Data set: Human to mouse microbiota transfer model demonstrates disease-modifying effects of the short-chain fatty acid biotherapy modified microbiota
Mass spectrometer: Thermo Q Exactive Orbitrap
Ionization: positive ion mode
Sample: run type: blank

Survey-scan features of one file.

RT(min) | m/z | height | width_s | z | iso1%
2.63 | 150.1128 | 5.7e5 | 148 | - | -
3.16 | 998.2894 | 5.1e5 | 14 | - | -
3.18 | 924.2714 | 8.6e5 | 13 | 1 | 83
3.18 | 758.2227 | 4.7e5 | 12 | - | -
3.18 | 1073.3095 | 4.5e5 | 13 | 1 | 89
3.19 | 536.1665 | 3.0e7 | 15 | 1 | 49
3.19 | 610.1845 | 4.6e6 | 14 | 1 | 59
3.19 | 680.4728 | 4.3e6 | 11 | 1 | 51
3.19 | 663.4543 | 2.4e6 | 16 | 1 | 47
3.19 | 684.2030 | 1.7e6 | 13 | 1 | 61
3.19 | 702.2136 | 1.6e6 | 12 | 1 | 61
3.19 | 776.2324 | 1.4e6 | 15 | 1 | 70
3.19 | 851.2521 | 9.3e5 | 13 | - | -
3.19 | 852.2501 | 8.5e5 | 13 | 1 | 51
3.19 | 999.2904 | 6.2e5 | 11 | 1 | 83
3.21 | 850.2514 | 1.0e6 | 14 | - | -
3.22 | 628.1951 | 1.2e6 | 15 | - | -
3.22 | 630.1942 | 5.7e5 | 19 | - | -
3.24 | 554.1760 | 8.7e5 | 23 | 1 | 51
3.25 | 462.1473 | 5.9e6 | 20 | 1 | 40
3.25 | 445.1207 | 1.6e6 | 31 | 1 | 45
3.27 | 629.1955 | 7.2e5 | 20 | - | -
3.36 | 394.2438 | 5.1e5 | 22 | 1 | 28
3.44 | 304.2485 | 2.9e7 | 74 | - | -
3.44 | 199.1699 | 1.1e7 | 73 | - | -
3.49 | 288.2256 | 1.8e6 | 65 | - | -
3.54 | 320.3163 | 1.1e6 | 74 | - | -
3.54 | 219.1749 | 6.3e5 | 116 | - | -
3.55 | 287.2220 | 9.8e6 | 68 | - | -
3.55 | 305.2520 | 5.3e6 | 73 | - | -
3.55 | 111.1169 | 3.2e6 | 85 | - | -
3.57 | 279.1595 | 6.5e6 | 77 | - | -
3.57 | 303.2897 | 1.8e6 | 80 | - | -
3.58 | 259.1908 | 3.4e6 | 68 | - | -
3.58 | 306.3005 | 7.4e5 | 70 | - | -
3.58 | 161.0967 | 4.6e5 | 77 | - | -
3.60 | 200.1733 | 1.4e6 | 68 | - | -
3.60 | 223.0641 | 7.6e5 | 36 | 1 | 19
3.61 | 306.2548 | 6.6e5 | 60 | - | -
3.63 | 260.1944 | 5.1e5 | 43 | - | -
